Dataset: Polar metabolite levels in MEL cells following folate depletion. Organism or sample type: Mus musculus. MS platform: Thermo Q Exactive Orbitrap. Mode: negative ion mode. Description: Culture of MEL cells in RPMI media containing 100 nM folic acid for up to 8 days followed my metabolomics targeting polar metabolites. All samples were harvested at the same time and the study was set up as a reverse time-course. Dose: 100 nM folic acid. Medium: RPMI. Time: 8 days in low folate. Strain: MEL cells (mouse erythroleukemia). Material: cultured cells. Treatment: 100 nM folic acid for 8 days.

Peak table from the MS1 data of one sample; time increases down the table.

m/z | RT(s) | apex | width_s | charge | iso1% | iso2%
174.993 | 430 | 3.5e5 | 28 | - | - | -
72.993 | 430 | 3.5e5 | 199 | - | - | -
279.063 | 430 | 3.5e5 | 14 | - | - | -
201.026 | 430 | 3.3e5 | 24 | 1 | 10 | -
254.029 | 430 | 1.0e5 | 42 | - | - | -
210.039 | 430 | 9.9e4 | 12 | - | - | -
263.016 | 430 | 8.3e4 | 48 | - | - | -
324.035 | 430 | 7.6e4 | 12 | - | - | -
132.868 | 430 | 7.4e4 | 50 | - | - | -
283.079 | 430 | 7.3e4 | 34 | - | - | -
254.034 | 430 | 6.8e4 | 45 | - | - | -
234.977 | 430 | 6.1e4 | 20 | - | - | -
254.150 | 430 | 2.8e4 | 20 | - | - | -
150.018 | 433 | 4.4e5 | 9 | - | - | -
187.073 | 433 | 3.9e5 | 9 | - | - | -
338.074 | 433 | 3.0e5 | 9 | - | - | -
319.079 | 433 | 2.5e5 | 12 | - | - | -
116.036 | 433 | 1.9e5 | 16 | - | - | -
213.013 | 433 | 1.7e5 | 12 | - | - | -
134.050 | 433 | 1.6e5 | 9 | - | - | -
125.900 | 433 | 1.4e5 | 14 | - | - | -
173.046 | 433 | 1.1e5 | 11 | - | - | -
247.046 | 433 | 1.1e5 | 9 | - | - | -
129.033 | 433 | 1.0e5 | 9 | - | - | -
176.057 | 433 | 9.3e4 | 11 | - | - | -
147.947 | 433 | 8.2e4 | 31 | - | - | -
126.020 | 433 | 6.7e4 | 32 | - | - | -
280.044 | 433 | 6.0e4 | 14 | - | - | -
212.835 | 433 | 5.4e4 | 11 | - | - | -
372.093 | 433 | 4.0e4 | 9 | - | - | -
342.045 | 433 | 4.0e4 | 9 | - | - | -
143.992 | 433 | 3.7e4 | 16 | - | - | -
103.957 | 433 | 3.3e4 | 21 | - | - | -
155.010 | 435 | 3.2e5 | 9 | - | - | -
146.966 | 435 | 3.0e5 | 11 | - | - | -
259.130 | 435 | 2.9e5 | 11 | - | - | -
203.068 | 435 | 2.5e5 | 11 | - | - | -
136.041 | 435 | 2.4e5 | 11 | - | - | -
171.067 | 435 | 2.3e5 | 11 | - | - | -
111.020 | 435 | 1.9e5 | 11 | - | - | -
347.038 | 435 | 1.8e5 | 7 | - | - | -
189.041 | 435 | 1.7e5 | 11 | - | - | -
187.025 | 435 | 1.4e5 | 9 | - | - | -
175.062 | 435 | 1.3e5 | 9 | - | - | -
344.041 | 435 | 1.2e5 | 7 | - | - | -
192.034 | 435 | 1.1e5 | 14 | - | - | -
183.987 | 435 | 1.1e5 | 14 | - | - | -
121.082 | 435 | 1.0e5 | 11 | - | - | -
137.025 | 435 | 9.3e4 | 9 | - | - | -
367.053 | 435 | 7.4e4 | 27 | - | - | -
432.114 | 435 | 7.0e4 | 9 | - | - | -
215.057 | 435 | 6.8e4 | 9 | - | - | -
177.035 | 435 | 5.3e4 | 11 | - | - | -
193.036 | 435 | 4.8e4 | 14 | - | - | -
173.082 | 435 | 4.3e4 | 16 | - | - | -
201.078 | 435 | 4.1e4 | 16 | - | - | -
188.093 | 435 | 3.9e4 | 9 | - | - | -
185.094 | 435 | 3.8e4 | 11 | - | - | -
132.031 | 435 | 3.2e4 | 9 | - | - | -
291.037 | 435 | 2.7e4 | 11 | - | - | -
75.009 | 437 | 5.3e5 | 11 | - | - | -
172.026 | 437 | 4.2e5 | 11 | - | - | -
157.026 | 437 | 2.3e5 | 11 | - | - | -
140.987 | 437 | 1.8e5 | 9 | - | - | -
116.983 | 437 | 1.7e5 | 21 | - | - | -
219.015 | 437 | 1.1e5 | 11 | - | - | -
349.054 | 437 | 1.0e5 | 11 | - | - | -
275.998 | 437 | 1.0e5 | 16 | - | - | -
113.036 | 437 | 8.6e4 | 11 | - | - | -
272.039 | 437 | 8.6e4 | 7 | - | - | -
256.047 | 437 | 8.2e4 | 9 | - | - | -
271.042 | 437 | 7.9e4 | 18 | - | - | -
379.017 | 437 | 6.9e4 | 23 | - | - | -
280.068 | 437 | 6.5e4 | 16 | - | - | -
408.048 | 437 | 5.4e4 | 25 | - | - | -
164.979 | 437 | 4.5e4 | 28 | - | - | -
213.997 | 437 | 4.1e4 | 14 | - | - | -
214.833 | 437 | 3.6e4 | 16 | - | - | -
253.882 | 437 | 3.2e4 | 52 | - | - | -
114.936 | 440 | 1.4e5 | 80 | - | - | -
242.080 | 440 | 1.3e5 | 14 | - | - | -
356.094 | 440 | 6.8e4 | 9 | - | - | -
238.095 | 440 | 6.1e4 | 18 | - | - | -
221.082 | 440 | 4.8e4 | 39 | - | - | -
234.043 | 440 | 4.0e4 | 11 | - | - | -
99.020 | 440 | 3.1e4 | 9 | - | - | -
231.013 | 440 | 3.0e4 | 9 | - | - | -
169.088 | 440 | 3.0e4 | 11 | - | - | -
123.902 | 442 | 3.6e5 | 83 | - | - | -
130.999 | 442 | 8.5e4 | 78 | - | - | -
164.058 | 442 | 8.1e4 | 23 | - | - | -
290.100 | 442 | 7.7e4 | 14 | - | - | -
240.111 | 442 | 7.5e4 | 14 | - | - | -
204.052 | 442 | 7.3e4 | 18 | - | - | -
118.999 | 442 | 6.5e4 | 18 | - | - | -
371.976 | 442 | 5.3e4 | 25 | - | - | -
254.221 | 442 | 3.5e4 | 14 | - | - | -
129.068 | 442 | 3.3e4 | 9 | - | - | -
384.098 | 442 | 2.9e4 | 9 | - | - | -
372.972 | 444 | 2.0e5 | 30 | - | - | -
220.083 | 444 | 1.7e5 | 18 | - | - | -
281.016 | 444 | 1.1e5 | 21 | - | - | -
155.047 | 444 | 8.7e4 | 16 | - | - | -
160.026 | 444 | 8.1e4 | 14 | - | - | -
365.085 | 444 | 7.7e4 | 9 | - | - | -
100.012 | 444 | 7.6e4 | 23 | - | - | -
353.037 | 444 | 5.8e4 | 14 | - | - | -
369.009 | 444 | 5.3e4 | 21 | - | - | -
325.167 | 444 | 4.4e4 | 9 | - | - | -
205.160 | 444 | 4.3e4 | 16 | - | - | -
279.234 | 444 | 4.2e4 | 18 | - | - | -
343.030 | 444 | 3.7e4 | 16 | - | - | -
275.003 | 444 | 3.6e4 | 9 | - | - | -
86.025 | 444 | 3.0e4 | 9 | - | - | -
138.988 | 444 | 2.8e4 | 14 | - | - | -
390.038 | 446 | 3.2e5 | 25 | - | - | -
373.023 | 446 | 1.9e5 | 16 | - | - | -
293.998 | 446 | 1.3e5 | 18 | - | - | -
125.900 | 446 | 1.3e5 | 27 | - | - | -
129.024 | 446 | 1.2e5 | 23 | - | - | -
256.992 | 446 | 9.0e4 | 69 | - | - | -
389.054 | 446 | 7.1e4 | 25 | - | - | -
116.929 | 446 | 6.6e4 | 71 | - | - | -
119.067 | 446 | 5.9e4 | 14 | - | - | -
372.027 | 446 | 5.4e4 | 14 | - | - | -
190.932 | 446 | 4.9e4 | 41 | - | - | -
128.971 | 446 | 4.5e4 | 67 | - | - | -
155.072 | 446 | 4.4e4 | 18 | - | - | -
207.013 | 446 | 4.3e4 | 16 | - | - | -
185.083 | 446 | 4.3e4 | 23 | - | - | -
277.182 | 446 | 4.2e4 | 16 | - | - | -
257.968 | 446 | 3.4e4 | 11 | - | - | -
227.093 | 446 | 3.2e4 | 14 | - | - | -
325.042 | 446 | 3.1e4 | 9 | - | - | -
188.093 | 446 | 2.9e4 | 9 | - | - | -
294.994 | 449 | 5.3e5 | 21 | - | - | -
115.004 | 449 | 4.6e5 | 14 | - | - | -
784.157 | 449 | 4.3e5 | 18 | 1 | 34 | -
390.050 | 449 | 2.8e5 | 30 | - | - | -
194.992 | 449 | 2.8e5 | 71 | - | - | -
126.905 | 449 | 1.6e5 | 14 | - | - | -
213.002 | 449 | 1.4e5 | 69 | - | - | -
114.052 | 449 | 1.2e5 | 9 | - | - | -
318.933 | 449 | 1.2e5 | 11 | - | - | -
114.053 | 449 | 8.6e4 | 9 | - | - | -
405.030 | 449 | 6.5e4 | 74 | - | - | -
114.062 | 449 | 5.9e4 | 11 | - | - | -
114.016 | 449 | 5.5e4 | 11 | - | - | -
134.047 | 449 | 4.8e4 | 9 | - | - | -
114.097 | 449 | 4.7e4 | 9 | - | - | -
117.056 | 449 | 4.6e4 | 16 | - | - | -
211.098 | 449 | 4.3e4 | 14 | - | - | -
173.027 | 449 | 4.2e4 | 9 | - | - | -
129.068 | 449 | 4.1e4 | 55 | - | - | -
238.128 | 449 | 4.0e4 | 25 | - | - | -
129.059 | 449 | 4.0e4 | 48 | - | - | -
429.153 | 449 | 3.4e4 | 9 | - | - | -
391.573 | 451 | 3.3e5 | 16 | 2 | 37 | -
376.120 | 451 | 8.3e4 | 14 | - | - | -
158.083 | 451 | 5.1e4 | 11 | - | - | -
190.950 | 451 | 4.3e4 | 25 | - | - | -
274.021 | 451 | 4.2e4 | 16 | - | - | -
191.091 | 451 | 3.8e4 | 55 | - | - | -
230.079 | 451 | 3.7e4 | 9 | - | - | -
134.865 | 451 | 3.1e4 | 14 | - | - | -
131.026 | 451 | 2.8e4 | 16 | - | - | -
288.073 | 451 | 2.8e4 | 9 | - | - | -
163.062 | 451 | 2.6e4 | 9 | - | - | -
392.049 | 453 | 1.2e5 | 69 | - | - | -
384.116 | 453 | 1.2e5 | 18 | - | - | -
105.936 | 453 | 1.1e5 | 64 | - | - | -
151.002 | 453 | 6.9e4 | 67 | - | - | -
137.036 | 453 | 6.4e4 | 23 | - | - | -
187.109 | 453 | 5.7e4 | 11 | - | - | -
190.008 | 453 | 5.2e4 | 11 | - | - | -
293.035 | 453 | 4.7e4 | 23 | - | - | -
235.122 | 453 | 4.6e4 | 44 | - | - | -
423.060 | 453 | 3.6e4 | 16 | - | - | -
250.987 | 453 | 3.6e4 | 9 | - | - | -
159.067 | 453 | 3.4e4 | 25 | - | - | -
116.960 | 456 | 3.2e5 | 76 | - | - | -
127.898 | 456 | 7.8e4 | 70 | - | - | -
485.205 | 456 | 5.5e4 | 23 | - | - | -
166.997 | 456 | 5.4e4 | 46 | - | - | -
365.056 | 456 | 4.8e4 | 28 | - | - | -
156.067 | 456 | 4.5e4 | 9 | - | - | -
233.155 | 456 | 4.4e4 | 37 | - | - | -
109.041 | 456 | 4.4e4 | 21 | - | - | -
216.016 | 456 | 4.3e4 | 16 | - | - | -
80.012 | 456 | 4.3e4 | 16 | - | - | -
231.013 | 456 | 4.2e4 | 21 | - | - | -
144.976 | 458 | 2.5e5 | 78 | - | - | -
100.041 | 458 | 7.0e4 | 69 | - | - | -
134.047 | 458 | 7.0e4 | 9 | - | - | -
157.051 | 458 | 6.9e4 | 21 | - | - | -
173.958 | 458 | 6.6e4 | 53 | - | - | -
199.062 | 458 | 6.4e4 | 41 | - | - | -
163.041 | 458 | 5.4e4 | 14 | - | - | -
228.051 | 458 | 5.0e4 | 9 | - | - | -
257.968 | 458 | 4.8e4 | 9 | - | - | -
99.020 | 458 | 4.3e4 | 11 | - | - | -
237.077 | 458 | 3.4e4 | 21 | - | - | -
168.955 | 458 | 3.1e4 | 9 | - | - | -
160.062 | 458 | 2.6e4 | 18 | - | - | -
420.146 | 460 | 4.7e5 | 25 | 1 | 17 | -
212.076 | 460 | 3.5e5 | 21 | - | - | -
189.091 | 460 | 3.0e5 | 16 | - | - | -
96.978 | 460 | 2.8e5 | 27 | - | - | -
186.087 | 460 | 2.8e5 | 16 | - | - | -
320.080 | 460 | 1.4e5 | 14 | - | - | -
132.031 | 460 | 1.0e5 | 16 | - | - | -
372.095 | 460 | 1.0e5 | 11 | - | - | -
218.023 | 460 | 9.5e4 | 14 | - | - | -
354.084 | 460 | 9.1e4 | 14 | - | - | -
284.268 | 460 | 7.4e4 | 37 | - | - | -
137.941 | 460 | 7.4e4 | 27 | - | - | -
206.067 | 460 | 6.7e4 | 11 | - | - | -
224.041 | 460 | 6.5e4 | 9 | - | - | -
167.058 | 460 | 6.2e4 | 69 | - | - | -
113.992 | 460 | 5.8e4 | 46 | - | - | -
107.934 | 460 | 5.5e4 | 37 | - | - | -
181.064 | 460 | 5.0e4 | 9 | - | - | -
140.072 | 460 | 5.0e4 | 18 | - | - | -
293.013 | 460 | 4.5e4 | 14 | - | - | -
121.041 | 460 | 4.3e4 | 11 | - | - | -
235.027 | 460 | 4.3e4 | 16 | - | - | -
166.044 | 460 | 4.2e4 | 25 | - | - | -
211.035 | 460 | 4.2e4 | 11 | - | - | -
296.027 | 460 | 4.2e4 | 32 | - | - | -
202.049 | 462 | 5.3e5 | 16 | 1 | 9 | -
204.088 | 462 | 3.0e5 | 16 | - | - | -
261.062 | 462 | 2.5e5 | 21 | - | - | -
364.053 | 462 | 2.5e5 | 34 | - | - | -
382.064 | 462 | 1.6e5 | 53 | - | - | -
383.124 | 462 | 6.8e4 | 9 | - | - | -
242.042 | 462 | 6.3e4 | 16 | - | - | -
70.030 | 462 | 6.2e4 | 9 | - | - | -
207.013 | 462 | 4.8e4 | 14 | - | - | -
382.122 | 462 | 4.6e4 | 9 | - | - | -
340.204 | 462 | 4.5e4 | 14 | - | - | -
249.150 | 462 | 3.9e4 | 37 | - | - | -
242.221 | 462 | 3.5e4 | 18 | - | - | -
297.047 | 465 | 2.9e5 | 11 | - | - | -
179.035 | 465 | 2.4e5 | 14 | - | - | -
125.900 | 465 | 1.3e5 | 9 | - | - | -
129.014 | 465 | 9.9e4 | 9 | - | - | -
305.033 | 465 | 8.0e4 | 18 | - | - | -
279.036 | 465 | 7.6e4 | 11 | - | - | -
135.045 | 465 | 7.4e4 | 21 | - | - | -
146.063 | 465 | 7.3e4 | 14 | - | - | -
94.978 | 465 | 6.9e4 | 11 | - | - | -
266.071 | 465 | 6.1e4 | 11 | - | - | -
179.057 | 465 | 5.5e4 | 25 | - | - | -
191.108 | 465 | 4.7e4 | 55 | - | - | -
282.253 | 465 | 4.6e4 | 28 | - | - | -
228.205 | 465 | 3.9e4 | 9 | - | - | -
127.077 | 465 | 3.8e4 | 16 | - | - | -
226.182 | 465 | 3.7e4 | 14 | - | - | -
127.052 | 465 | 3.1e4 | 18 | - | - | -
384.098 | 465 | 2.7e4 | 11 | - | - | -
94.993 | 467 | 1.2e5 | 78 | - | - | -
300.040 | 467 | 1.2e5 | 62 | - | - | -
336.328 | 467 | 1.1e5 | 71 | - | - | -
129.024 | 467 | 9.3e4 | 9 | - | - | -
191.029 | 467 | 9.3e4 | 11 | - | - | -
412.111 | 467 | 7.7e4 | 46 | - | - | -
341.074 | 467 | 7.2e4 | 11 | - | - | -
138.942 | 467 | 6.1e4 | 67 | - | - | -
168.051 | 467 | 5.9e4 | 11 | - | - | -
188.940 | 467 | 5.4e4 | 48 | - | - | -
267.234 | 467 | 5.1e4 | 50 | - | - | -
400.075 | 467 | 5.0e4 | 32 | - | - | -
407.064 | 467 | 5.0e4 | 18 | - | - | -
144.067 | 467 | 4.8e4 | 18 | - | - | -
365.137 | 467 | 4.2e4 | 11 | - | - | -
175.014 | 467 | 3.9e4 | 23 | - | - | -
140.036 | 467 | 3.7e4 | 9 | - | - | -
303.037 | 467 | 3.6e4 | 18 | - | - | -
184.062 | 467 | 3.2e4 | 9 | - | - | -
95.980 | 469 | 4.3e5 | 67 | - | - | -
149.046 | 469 | 3.9e5 | 14 | - | - | -
131.035 | 469 | 1.9e5 | 32 | - | - | -
249.077 | 469 | 9.5e4 | 14 | - | - | -
80.965 | 469 | 9.2e4 | 74 | - | - | -
129.015 | 469 | 8.1e4 | 14 | - | - | -
192.040 | 469 | 4.5e4 | 21 | - | - | -
174.041 | 469 | 4.4e4 | 23 | - | - | -
154.015 | 469 | 4.1e4 | 39 | - | - | -
215.093 | 469 | 4.0e4 | 18 | - | - | -
118.999 | 469 | 3.7e4 | 18 | - | - | -
138.988 | 469 | 3.5e4 | 9 | - | - | -
156.067 | 469 | 3.5e4 | 14 | - | - | -
213.016 | 469 | 3.2e4 | 11 | - | - | -
314.031 | 469 | 3.1e4 | 9 | - | - | -
208.047 | 472 | 1.2e5 | 74 | - | - | -
187.062 | 472 | 3.9e4 | 34 | - | - | -
323.063 | 472 | 3.9e4 | 25 | - | - | -
373.973 | 472 | 2.6e4 | 16 | - | - | -
76.970 | 474 | 4.2e5 | 78 | - | - | -
96.978 | 474 | 3.0e5 | 51 | - | - | -
122.968 | 474 | 2.1e5 | 69 | - | - | -
200.024 | 474 | 1.5e5 | 16 | - | - | -
129.025 | 474 | 9.8e4 | 16 | - | - | -
191.029 | 474 | 9.4e4 | 12 | - | - | -
172.971 | 474 | 9.2e4 | 74 | - | - | -
245.044 | 474 | 7.9e4 | 14 | - | - | -
174.017 | 474 | 7.8e4 | 62 | - | - | -
166.958 | 474 | 5.9e4 | 53 | - | - | -
215.013 | 474 | 5.5e4 | 30 | - | - | -
371.976 | 474 | 4.4e4 | 18 | - | - | -
194.940 | 474 | 4.0e4 | 9 | - | - | -
158.127 | 474 | 3.8e4 | 9 | - | - | -
242.177 | 474 | 3.6e4 | 39 | - | - | -
125.036 | 474 | 3.6e4 | 18 | - | - | -
99.020 | 474 | 2.8e4 | 9 | - | - | -
344.037 | 476 | 1.2e5 | 16 | - | - | -
160.950 | 476 | 1.2e5 | 76 | - | - | -
198.955 | 476 | 1.1e5 | 76 | - | - | -
830.104 | 476 | 7.0e4 | 16 | - | - | -
127.040 | 476 | 6.2e4 | 21 | - | - | -
154.088 | 476 | 6.0e4 | 41 | - | - | -
118.023 | 476 | 5.7e4 | 53 | - | - | -
189.041 | 476 | 4.9e4 | 32 | - | - | -
80.012 | 476 | 4.7e4 | 18 | - | - | -
163.113 | 476 | 4.3e4 | 30 | - | - | -
112.041 | 476 | 4.2e4 | 23 | - | - | -
189.077 | 476 | 4.0e4 | 12 | - | - | -
157.051 | 476 | 3.7e4 | 25 | - | - | -
173.046 | 476 | 3.7e4 | 21 | - | - | -
235.171 | 476 | 3.0e4 | 14 | - | - | -
185.119 | 476 | 2.9e4 | 9 | - | - | -
152.981 | 478 | 2.7e5 | 71 | - | - | -
135.945 | 478 | 1.5e5 | 78 | - | - | -
248.701 | 478 | 1.3e5 | 16 | - | - | -
170.997 | 478 | 1.1e5 | 32 | - | - | -
381.544 | 478 | 9.3e4 | 12 | - | - | -
125.900 | 478 | 9.3e4 | 12 | - | - | -
259.005 | 478 | 7.7e4 | 9 | - | - | -
72.970 | 478 | 6.2e4 | 64 | - | - | -
414.542 | 478 | 6.0e4 | 14 | - | - | -
258.922 | 478 | 5.7e4 | 30 | - | - | -
259.131 | 478 | 5.6e4 | 16 | - | - | -
192.974 | 478 | 4.4e4 | 35 | - | - | -
425.059 | 481 | 1.8e5 | 16 | - | - | -
87.020 | 481 | 6.8e4 | 23 | - | - | -
131.072 | 481 | 6.1e4 | 46 | - | - | -
364.120 | 481 | 5.9e4 | 12 | - | - | -
226.182 | 481 | 3.8e4 | 16 | - | - | -
227.079 | 481 | 3.7e4 | 9 | - | - | -
184.968 | 481 | 3.0e4 | 9 | - | - | -
130.051 | 483 | 1.7e5 | 16 | - | - | -
264.055 | 483 | 1.5e5 | 14 | - | - | -
262.094 | 483 | 1.3e5 | 16 | - | - | -
207.035 | 483 | 8.3e4 | 60 | - | - | -
378.136 | 483 | 6.6e4 | 14 | - | - | -
151.997 | 483 | 5.9e4 | 35 | - | - | -
399.101 | 483 | 5.8e4 | 23 | - | - | -
166.023 | 483 | 5.3e4 | 57 | - | - | -
257.968 | 483 | 4.6e4 | 18 | - | - | -
379.070 | 483 | 4.0e4 | 9 | - | - | -
389.054 | 483 | 3.8e4 | 23 | - | - | -
205.160 | 483 | 3.5e4 | 18 | - | - | -
252.995 | 483 | 3.2e4 | 23 | - | - | -
391.053 | 483 | 2.6e4 | 12 | - | - | -
190.949 | 483 | 2.6e4 | 14 | - | - | -
383.116 | 485 | 1.4e5 | 16 | - | - | -
390.983 | 485 | 1.3e5 | 46 | - | - | -
250.094 | 485 | 1.2e5 | 16 | - | - | -
149.034 | 485 | 7.5e4 | 67 | - | - | -
190.073 | 485 | 4.1e4 | 12 | - | - | -
127.015 | 485 | 4.0e4 | 21 | - | - | -
215.057 | 485 | 3.9e4 | 16 | - | - | -
170.010 | 485 | 3.7e4 | 18 | - | - | -
176.029 | 485 | 3.7e4 | 16 | - | - | -
207.030 | 485 | 3.4e4 | 9 | - | - | -
253.093 | 485 | 3.3e4 | 14 | - | - | -
100.988 | 485 | 3.3e4 | 16 | - | - | -
129.014 | 488 | 8.5e4 | 16 | - | - | -
156.944 | 488 | 8.4e4 | 60 | - | - | -
191.011 | 488 | 7.6e4 | 9 | - | - | -
159.067 | 488 | 5.3e4 | 35 | - | - | -
140.978 | 488 | 5.3e4 | 46 | - | - | -
322.051 | 488 | 4.9e4 | 55 | - | - | -
221.155 | 488 | 4.7e4 | 69 | - | - | -
136.863 | 488 | 3.3e4 | 12 | - | - | -
126.020 | 488 | 3.2e4 | 14 | - | - | -
132.031 | 488 | 3.1e4 | 9 | - | - | -
419.070 | 490 | 5.9e4 | 48 | - | - | -
207.013 | 490 | 4.5e4 | 9 | - | - | -
279.234 | 490 | 3.3e4 | 9 | - | - | -
231.013 | 490 | 3.1e4 | 18 | - | - | -
129.025 | 492 | 1.0e5 | 9 | - | - | -
161.046 | 492 | 1.0e5 | 85 | - | - | -
171.078 | 492 | 1.0e5 | 18 | - | - | -
380.049 | 492 | 9.7e4 | 32 | - | - | -
215.013 | 492 | 6.1e4 | 21 | - | - | -
250.987 | 492 | 5.7e4 | 46 | - | - | -
290.089 | 492 | 4.5e4 | 12 | - | - | -
325.167 | 492 | 4.5e4 | 16 | - | - | -
163.062 | 492 | 4.1e4 | 32 | - | - | -
